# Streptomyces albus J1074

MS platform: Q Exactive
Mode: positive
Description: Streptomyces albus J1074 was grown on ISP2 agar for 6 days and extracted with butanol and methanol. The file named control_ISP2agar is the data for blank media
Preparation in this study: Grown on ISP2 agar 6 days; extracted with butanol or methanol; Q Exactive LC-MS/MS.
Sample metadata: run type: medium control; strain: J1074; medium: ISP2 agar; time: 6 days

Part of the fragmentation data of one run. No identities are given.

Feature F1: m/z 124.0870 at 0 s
strong (>30%): 83.056 124.087
medium (5-30%): 82.053 83.051
weak (<5%): 92.962

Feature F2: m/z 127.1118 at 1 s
strong (>30%): 81.071 109.102
medium (5-30%): 85.065 109.065 127.112
weak (<5%): 81.034 83.050 83.086 86.061 99.081

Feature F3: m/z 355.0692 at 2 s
strong (>30%): 91.058 285.010
medium (5-30%): 268.978 355.068
weak (<5%): 130.083 132.920 164.096 201.762 319.968 350.066

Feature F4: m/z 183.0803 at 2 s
strong (>30%): 105.034
medium (5-30%): 95.086 183.080
weak (<5%): 81.070 109.102 123.081

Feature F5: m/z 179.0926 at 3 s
strong (>30%): 137.082
medium (5-30%): 95.061 179.093
weak (<5%): 110.072 120.056 161.082

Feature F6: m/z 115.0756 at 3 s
strong (>30%): 97.065 115.076
medium (5-30%): 97.102
weak (<5%): 83.050 97.029

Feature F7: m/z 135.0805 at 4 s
strong (>30%): 107.049 107.086 135.080
medium (5-30%): 91.055 93.045 93.070 95.050 105.070 117.070 119.085
weak (<5%): 94.053 124.991

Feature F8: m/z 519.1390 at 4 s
strong (>30%): 167.055 299.062
medium (5-30%): 91.058 149.045 281.050 344.975 359.030
weak (<5%): 100.996 131.906 138.847 180.851 215.898 223.062 225.043 239.096 285.009 353.778

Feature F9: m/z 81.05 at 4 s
strong (>30%): 81.045 81.070
medium (5-30%): 81.018

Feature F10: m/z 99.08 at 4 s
strong (>30%): 81.071 99.081

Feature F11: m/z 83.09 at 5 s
strong (>30%): 83.050 83.086
medium (5-30%): 83.061

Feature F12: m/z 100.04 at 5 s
strong (>30%): 85.040
medium (5-30%): 82.074 83.086 100.040
weak (<5%): 80.058

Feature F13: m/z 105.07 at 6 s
strong (>30%): 105.070
medium (5-30%): 95.050 103.055
weak (<5%): 81.034

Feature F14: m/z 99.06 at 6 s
strong (>30%): 81.071

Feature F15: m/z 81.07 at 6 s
strong (>30%): 81.045 81.070
medium (5-30%): 81.018

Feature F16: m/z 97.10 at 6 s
strong (>30%): 97.029 97.065
medium (5-30%): 97.076 97.102

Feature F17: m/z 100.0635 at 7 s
strong (>30%): 85.040
medium (5-30%): 82.074 83.086 100.064
weak (<5%): 80.058

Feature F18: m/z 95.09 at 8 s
strong (>30%): 84.011 93.071

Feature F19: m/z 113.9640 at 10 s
strong (>30%): 90.948 113.964
weak (<5%): 91.058 108.959

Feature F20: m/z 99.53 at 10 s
strong (>30%): 88.005 97.010
medium (5-30%): 80.946 81.070 87.005
weak (<5%): 81.946 83.086 84.946 90.948

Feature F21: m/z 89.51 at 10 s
strong (>30%): 87.005
weak (<5%): 87.506

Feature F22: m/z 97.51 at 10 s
strong (>30%): 86.007
medium (5-30%): 88.953 90.948 95.012

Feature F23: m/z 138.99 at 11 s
strong (>30%): 115.970
medium (5-30%): 97.960 116.972 121.029
weak (<5%): 81.071 83.050 93.071 95.050 97.065 113.964 114.971 121.101

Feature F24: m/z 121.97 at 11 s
strong (>30%): 80.946 116.966
medium (5-30%): 98.956
weak (<5%): 121.966

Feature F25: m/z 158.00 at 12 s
strong (>30%): 106.992 125.003
medium (5-30%): 97.008 111.969
weak (<5%): 88.953 102.092 113.964 129.979 139.963 139.982 158.003

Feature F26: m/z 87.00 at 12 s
strong (>30%): 85.007

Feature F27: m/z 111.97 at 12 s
strong (>30%): 88.953 89.003 111.969
medium (5-30%): 88.991 98.008 102.022 107.001
weak (<5%): 84.012 106.963

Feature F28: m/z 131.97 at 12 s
strong (>30%): 90.904 113.964 122.019
medium (5-30%): 86.097 88.005 90.948 99.004 108.914 121.966
weak (<5%): 80.993 89.002 89.940 97.009 107.951 108.951 115.964 125.961 126.962

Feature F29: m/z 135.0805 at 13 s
strong (>30%): 95.050 107.049 107.086 135.081
medium (5-30%): 84.960 91.055 93.070 105.070
weak (<5%): 108.914 115.055

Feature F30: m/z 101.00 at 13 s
strong (>30%): 83.050 89.002
medium (5-30%): 82.942 90.001 98.008
weak (<5%): 82.012 83.086 84.089 90.948 99.006

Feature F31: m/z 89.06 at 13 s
strong (>30%): 87.005
weak (<5%): 86.007

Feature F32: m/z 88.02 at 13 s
strong (>30%): 86.007 88.023
medium (5-30%): 85.008

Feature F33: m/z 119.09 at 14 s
strong (>30%): 91.055 119.090
medium (5-30%): 85.007
weak (<5%): 82.942 95.944 98.976 100.958 103.054 115.955

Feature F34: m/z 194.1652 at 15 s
strong (>30%): 194.165
medium (5-30%): 94.066 149.107
weak (<5%): 141.970 170.974

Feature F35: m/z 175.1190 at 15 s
strong (>30%): 116.071 175.119
medium (5-30%): 130.097 132.958 158.092
weak (<5%): 97.076 112.087 114.103 115.087 157.108

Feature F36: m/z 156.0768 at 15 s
strong (>30%): 110.072
medium (5-30%): 95.061 112.053 156.077
weak (<5%): 83.061 93.045 130.063 132.958

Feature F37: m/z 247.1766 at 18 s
strong (>30%): 118.086 130.098
medium (5-30%): 112.087
weak (<5%): 148.060

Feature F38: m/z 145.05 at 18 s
strong (>30%): 85.029
medium (5-30%): 81.034 86.061 86.097 97.029 99.044 109.029 127.039 145.050
weak (<5%): 83.013 100.076 115.954 116.071 122.020 128.082 128.107

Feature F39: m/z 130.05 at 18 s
strong (>30%): 84.045 84.081
medium (5-30%): 112.087 130.050
weak (<5%): 98.976

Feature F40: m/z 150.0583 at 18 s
strong (>30%): 104.053 133.032
medium (5-30%): 87.027 102.055 150.058
weak (<5%): 84.045 85.029 105.037

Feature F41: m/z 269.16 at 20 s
strong (>30%): 136.062 137.066
medium (5-30%): 110.072
weak (<5%): 137.044 156.077 223.155 251.150 269.160

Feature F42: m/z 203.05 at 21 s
strong (>30%): 86.097
medium (5-30%): 157.076 203.053
weak (<5%): 130.065

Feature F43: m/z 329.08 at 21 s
strong (>30%): 167.031 329.084
medium (5-30%): 185.042
weak (<5%): 149.021

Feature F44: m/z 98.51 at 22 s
strong (>30%): 87.005
medium (5-30%): 80.946 90.948
weak (<5%): 81.070 96.010

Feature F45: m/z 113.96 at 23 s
strong (>30%): 90.948 113.964
medium (5-30%): 86.061 108.959
weak (<5%): 91.058 96.081

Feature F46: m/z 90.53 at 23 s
strong (>30%): 88.005
medium (5-30%): 88.024
weak (<5%): 87.004

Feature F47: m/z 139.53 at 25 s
strong (>30%): 80.946 116.966
medium (5-30%): 98.956 111.969
weak (<5%): 98.976 110.013 115.970 119.018 128.023

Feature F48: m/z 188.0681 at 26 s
strong (>30%): 142.123 188.068
medium (5-30%): 164.908
weak (<5%): 88.023

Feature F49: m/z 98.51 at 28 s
strong (>30%): 87.005
medium (5-30%): 90.948 96.010
weak (<5%): 80.946 81.070

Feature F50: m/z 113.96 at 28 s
strong (>30%): 90.948 113.964
medium (5-30%): 108.959
weak (<5%): 86.060 91.058 96.082

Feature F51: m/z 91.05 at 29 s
strong (>30%): 88.005 88.023 89.003
medium (5-30%): 84.946

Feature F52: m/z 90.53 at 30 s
strong (>30%): 88.005
medium (5-30%): 84.946 88.024
weak (<5%): 87.005

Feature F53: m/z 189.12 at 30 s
strong (>30%): 86.097 132.102 143.118 147.064
medium (5-30%): 119.069 145.084 146.060
weak (<5%): 118.066 130.979 143.068 144.078 148.990 165.982 171.063 171.113 189.123

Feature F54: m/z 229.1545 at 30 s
strong (>30%): 86.097 116.071
medium (5-30%): 229.155

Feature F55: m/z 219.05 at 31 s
strong (>30%): 132.102 133.017 189.043 191.059
medium (5-30%): 86.097 112.991 115.007 131.002 151.028 171.033 173.048 173.128 207.054 209.070 219.054
weak (<5%): 87.056 147.033 201.123

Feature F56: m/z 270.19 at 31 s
strong (>30%): 211.144 270.192
medium (5-30%): 157.108 183.149 242.197 253.166
weak (<5%): 86.097 98.060 112.087 115.087 182.165 210.160 225.171 228.170

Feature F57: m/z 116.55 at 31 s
strong (>30%): 96.034 105.039 115.007
medium (5-30%): 80.946 82.018 91.023 114.044
weak (<5%): 85.023 87.028 92.949 93.037 98.956 113.964

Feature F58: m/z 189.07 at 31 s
strong (>30%): 86.097 132.102 143.118 147.064
medium (5-30%): 119.069 145.084 146.060 171.063
weak (<5%): 118.066 143.068 144.081 161.079

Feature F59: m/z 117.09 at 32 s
strong (>30%): 80.946 105.039 115.007
medium (5-30%): 82.018 85.023 96.034 98.956 98.976 114.044
weak (<5%): 84.960 87.028 91.023 115.054

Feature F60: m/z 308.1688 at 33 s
strong (>30%): 173.029 229.091 243.107 285.154
medium (5-30%): 116.966 130.982 171.013 185.029 187.044 209.065 211.081 227.076 241.091 251.112 255.107 281.122 283.138
weak (<5%): 199.044

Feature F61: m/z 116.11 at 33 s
strong (>30%): 96.034 105.039 116.107
medium (5-30%): 87.028 98.976 113.964

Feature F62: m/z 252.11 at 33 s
strong (>30%): 116.966 173.029 229.091
medium (5-30%): 80.946 98.956 130.982 142.982 155.018 171.013 185.029 187.044 195.049 199.044 209.065 227.076
weak (<5%): 178.072 225.060 234.076

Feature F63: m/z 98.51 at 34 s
strong (>30%): 87.005
weak (<5%): 89.967 90.948

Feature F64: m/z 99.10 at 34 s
strong (>30%): 81.070 87.005 88.005
medium (5-30%): 80.946 90.948 96.010 97.010

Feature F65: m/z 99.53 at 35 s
strong (>30%): 88.005
medium (5-30%): 81.071 87.005 97.010
weak (<5%): 80.946 83.086

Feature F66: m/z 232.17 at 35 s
strong (>30%): 86.097 87.100
medium (5-30%): 132.102 133.105 186.169 232.173
weak (<5%): 118.075 118.087 119.090 130.066 159.100 174.128 186.092 188.070

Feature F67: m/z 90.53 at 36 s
strong (>30%): 88.005
medium (5-30%): 84.946 88.024
weak (<5%): 81.009 87.004

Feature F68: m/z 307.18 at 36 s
strong (>30%): 172.033 216.077 228.095 284.158
medium (5-30%): 115.970 170.017 171.033 186.048 188.082 208.069 210.085 226.079 233.104 242.111 250.116 272.139 280.127 282.142

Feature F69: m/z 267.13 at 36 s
strong (>30%): 120.081 166.086
medium (5-30%): 203.118 221.129 267.134
weak (<5%): 84.045 98.985 101.072 116.966 131.049 149.060 160.112 173.029 176.107 177.102 249.123

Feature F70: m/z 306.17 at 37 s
strong (>30%): 171.033 227.096 283.158
medium (5-30%): 114.971 169.018 183.034 185.049 188.071 197.049 207.070 209.085 225.080 239.096 241.112 249.117 253.112 279.128 281.143

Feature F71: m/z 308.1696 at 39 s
strong (>30%): 173.029 229.091 285.154
medium (5-30%): 116.966 171.013 185.029 187.044 209.065 211.081 227.076 243.107 251.112 255.107 281.122 283.138
weak (<5%): 130.982 199.044 241.091

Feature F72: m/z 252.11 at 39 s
strong (>30%): 116.966 173.029 229.091
medium (5-30%): 98.956 130.982 171.013 185.029 187.044 195.049 199.044 209.065 227.076
weak (<5%): 80.946 86.097 142.982 155.018 178.072 225.060

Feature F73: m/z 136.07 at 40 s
strong (>30%): 91.055
weak (<5%): 118.065 119.035 119.049

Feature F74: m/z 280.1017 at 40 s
strong (>30%): 144.961
medium (5-30%): 116.966 126.951 201.024 257.086
weak (<5%): 80.945 86.097 143.965 149.024 150.026 183.013 200.918 228.913
